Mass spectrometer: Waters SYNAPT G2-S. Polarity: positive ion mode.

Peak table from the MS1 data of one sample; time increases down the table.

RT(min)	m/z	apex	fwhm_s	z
11.93	747.541	3.0e2	48	-
11.93	401.142	2.7e2	16	-
11.93	221.116	1.9e2	44	-
11.99	685.434	3.4e3	12	-
11.99	708.508	2.0e3	20	1
11.99	123.092	1.7e3	221	-
11.99	663.460	1.3e3	33	-
11.99	148.088	1.2e3	243	-
11.99	802.696	3.4e2	44	-
11.99	376.216	3.3e2	68	-
11.99	279.193	2.8e2	79	-
11.99	740.752	2.7e2	36	-
11.99	448.885	2.4e2	28	-
12.05	663.450	2.8e3	12	-
12.05	111.092	9.0e2	149	-
12.05	786.825	3.8e2	96	-
12.05	438.855	3.3e2	109	-
12.05	145.106	3.3e2	49	-
12.05	399.248	3.2e2	92	-
12.05	200.185	3.2e2	104	-
12.05	271.116	2.5e2	48	-
12.13	357.147	2.4e3	40	1
12.13	125.072	6.6e2	270	-
12.13	761.213	6.3e2	16	-
12.13	389.095	5.0e2	43	-
12.13	255.122	5.0e2	23	-
12.13	400.218	4.3e2	144	-
12.13	165.102	4.0e2	197	-
12.13	192.114	3.3e2	43	-
12.13	156.081	3.0e2	132	-
12.13	207.098	2.8e2	43	-
12.13	624.843	2.3e2	48	-
12.19	537.353	3.7e3	16	-
12.19	521.380	2.4e3	16	-
12.19	758.218	2.2e3	21	1
12.19	373.121	1.6e3	40	-
12.19	109.077	8.2e2	230	-
12.19	425.134	6.9e2	51	-
12.19	151.124	5.4e2	76	-
12.19	719.529	5.0e2	21	-
